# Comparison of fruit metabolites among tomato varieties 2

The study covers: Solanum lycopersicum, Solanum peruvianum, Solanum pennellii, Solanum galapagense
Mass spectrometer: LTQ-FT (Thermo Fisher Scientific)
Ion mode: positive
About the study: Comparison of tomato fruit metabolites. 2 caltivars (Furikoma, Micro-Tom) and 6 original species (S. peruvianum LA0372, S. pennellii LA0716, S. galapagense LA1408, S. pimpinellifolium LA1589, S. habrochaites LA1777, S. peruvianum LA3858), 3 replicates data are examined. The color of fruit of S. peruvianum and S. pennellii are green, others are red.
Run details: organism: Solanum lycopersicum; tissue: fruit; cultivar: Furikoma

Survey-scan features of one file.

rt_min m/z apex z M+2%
35.53 611.276 6.6e3 - -
35.56 810.952 7.3e3 - -
35.56 1141.660 5.7e3 - -
35.56 1102.736 4.5e3 - -
35.59 546.278 1.3e4 - -
35.59 812.421 1.0e4 - -
35.59 610.303 4.8e3 - -
35.62 381.036 2.4e4 - -
35.69 382.029 1.1e4 - -
35.72 381.036 2.3e4 - -
35.72 545.944 1.3e4 - -
35.75 142.098 2.7e4 - -
35.75 1120.731 1.1e4 - -
35.75 1253.535 7.7e3 - -
35.75 311.995 6.9e3 - -
35.78 224.186 1.1e4 - -
35.78 783.572 8.8e3 - -
35.78 1139.615 6.0e3 1 -
35.82 1124.642 6.8e3 - -
35.85 324.207 5.4e3 - -
35.88 382.029 1.6e4 - -
35.88 380.036 1.2e4 - -
35.88 264.217 7.3e3 - -
35.91 143.118 1.1e4 - -
35.91 376.050 6.3e3 - -
35.91 612.209 5.7e3 - -
35.91 786.576 5.2e3 - -
35.91 810.621 4.2e3 - -
35.94 518.325 2.7e4 - -
35.94 810.936 1.3e4 - -
35.94 540.620 8.7e3 - -
35.94 541.611 8.5e3 - -
35.94 810.449 6.7e3 - -
35.97 810.382 1.3e4 2 -
35.97 271.188 1.0e4 - -
35.97 1495.798 9.1e3 - -
35.97 377.034 5.1e3 - -
36.01 198.185 1.1e4 - -
36.01 345.282 8.0e3 - -
36.01 784.617 7.5e3 - -
36.01 143.060 6.1e3 - -
36.04 1119.692 6.2e3 - -
36.07 207.159 8.6e3 - -
36.07 772.588 5.9e3 - -
36.07 469.363 4.4e3 - -
36.10 1125.689 9.1e3 - -
36.13 377.046 6.7e3 - -
36.13 1141.663 4.9e3 - -
36.16 769.559 6.2e3 - -
36.16 380.042 6.2e3 - -
36.19 331.002 2.5e4 - -
36.19 142.098 2.4e4 - -
36.19 610.296 1.3e4 - -
36.22 308.001 2.0e4 - -
36.22 382.030 1.7e4 - -
36.22 280.248 7.0e3 - -
36.25 610.274 3.4e4 - -
36.25 327.005 1.8e4 - -
36.25 810.382 1.1e4 1 -
36.25 1102.665 7.0e3 - -
36.25 785.679 4.0e3 - -
36.30 142.098 2.2e4 - -
36.33 143.060 5.5e3 - -
36.36 817.514 1.1e4 - -
36.38 835.515 4.1e3 - -
36.41 376.023 6.2e3 - -
36.44 381.036 2.0e4 - -
36.44 612.291 5.9e3 - -
36.50 540.621 9.9e3 3 -
36.50 788.546 7.9e3 - -
36.50 380.042 6.6e3 - -
36.56 207.159 9.4e3 - -
36.59 1139.616 5.1e3 - -
36.63 308.001 1.5e4 - -
36.63 833.520 1.2e4 - -
36.63 415.198 7.4e3 - -
36.66 142.098 2.7e4 - -
36.66 518.325 2.0e4 - -
36.66 382.029 1.4e4 - -
36.66 787.593 6.6e3 - -
36.69 381.036 2.1e4 - -
36.69 470.358 1.5e4 - -
36.69 541.615 1.4e4 - -
36.69 253.086 6.6e3 - -
36.69 610.304 6.5e3 - -
36.69 266.230 5.9e3 - -
36.69 341.251 5.3e3 - -
36.69 607.255 4.5e3 - -
36.72 239.212 1.2e4 - -
36.72 772.587 8.1e3 - -
36.72 266.235 5.5e3 - -
36.75 249.206 3.6e4 - -
36.75 382.030 1.3e4 - -
36.75 1125.687 1.0e4 - -
36.75 625.277 7.4e3 - -
36.75 1101.733 6.2e3 - -
36.75 758.588 4.6e3 - -
36.78 391.285 7.7e3 - -
36.81 1141.662 8.4e3 - -
36.81 380.042 8.0e3 - -
36.84 810.884 1.0e4 - -
36.84 609.311 7.1e3 - -
36.91 308.001 1.8e4 - -
36.91 143.118 1.0e4 - -
36.94 545.945 1.3e4 - -
36.94 812.422 1.1e4 - -
36.94 379.043 7.8e3 - -
36.94 1139.619 6.0e3 - -
36.94 1102.666 4.8e3 - -
36.94 378.019 4.8e3 - -
36.97 810.399 2.9e4 - -
36.97 1253.536 8.3e3 - -
36.97 541.274 7.9e3 - -
37.00 381.036 2.2e4 - -
37.00 309.998 1.9e4 - -
37.00 1119.691 7.4e3 - -
37.00 785.621 6.4e3 - -
37.03 611.277 7.2e3 - -
37.09 343.267 8.3e3 - -
37.12 142.098 2.4e4 - -
37.12 381.036 2.0e4 - -
37.12 376.050 7.0e3 - -
37.12 236.178 5.6e3 - -
37.12 787.576 4.5e3 - -
37.15 382.030 1.5e4 - -
37.15 817.515 1.1e4 - -
37.15 836.539 7.6e3 - -
37.18 541.617 1.3e4 - -
37.18 379.031 3.4e3 - -
37.21 610.213 5.7e3 - -
37.27 678.472 9.5e3 - -
37.27 759.557 7.1e3 - -
37.27 207.159 6.4e3 - -
37.27 787.592 5.8e3 - -
37.30 609.240 6.9e3 - -
37.33 309.998 1.7e4 - -
37.33 382.030 1.4e4 - -
37.33 345.282 7.7e3 - -
37.33 756.571 5.7e3 - -
37.36 811.438 6.3e3 - -
37.36 378.020 5.2e3 - -
37.39 381.036 2.7e4 - -
37.39 756.556 1.3e4 - -
37.39 311.995 6.3e3 - -
37.39 540.628 5.8e3 - -
37.42 142.098 2.4e4 - -
37.45 810.952 5.6e3 - -
37.45 609.310 5.6e3 - -
37.48 308.001 1.8e4 - -
37.48 198.185 1.3e4 - -
37.48 380.042 6.3e3 - -
37.48 786.576 6.0e3 - -
37.51 758.553 1.3e4 - -
37.51 327.272 7.6e3 - -
37.54 540.604 2.0e4 - -
37.54 810.436 1.5e4 - -
37.54 143.118 1.1e4 - -
37.54 541.274 1.1e4 - -
37.57 785.560 9.2e3 - -
37.60 790.561 1.5e4 - -
37.63 288.253 2.6e4 - -
37.63 785.622 6.5e3 - -
37.63 779.524 4.6e3 - -
37.63 1118.659 4.2e3 - -
37.66 376.023 5.1e3 - -
37.72 835.536 1.5e4 - -
37.72 745.502 8.9e3 - -
37.72 377.046 8.0e3 - -
37.72 1132.743 6.9e3 - -
37.72 541.290 4.2e3 - -
37.75 266.233 3.6e4 - -
37.75 469.348 1.0e4 - -
37.78 309.998 1.8e4 - -
37.78 772.550 1.0e4 - -
37.78 207.159 7.3e3 - -
37.81 540.604 1.6e4 - -
37.81 546.280 9.3e3 - -
37.81 1139.616 7.5e3 - -
37.81 237.188 7.1e3 - -
37.84 768.556 1.6e4 - -
37.84 343.267 1.3e4 - -
37.84 918.626 6.0e3 - -
37.84 820.572 5.8e3 - -
37.87 249.206 3.2e4 - -
37.87 1253.533 9.3e3 - -
37.87 934.647 7.3e3 - -
37.90 224.186 1.4e4 - -
37.90 810.604 1.2e4 - -
37.90 380.042 5.5e3 - -
37.96 266.233 3.5e4 - -
37.96 308.001 2.1e4 - -
37.96 541.617 1.1e4 - -
37.96 759.557 6.9e3 - -
37.96 378.019 6.3e3 - -
37.98 309.998 1.7e4 - -
37.98 1102.667 5.8e3 - -
37.98 380.043 5.6e3 - -
38.01 142.098 2.2e4 - -
38.01 432.233 2.1e4 - -
38.01 446.255 1.7e4 - -
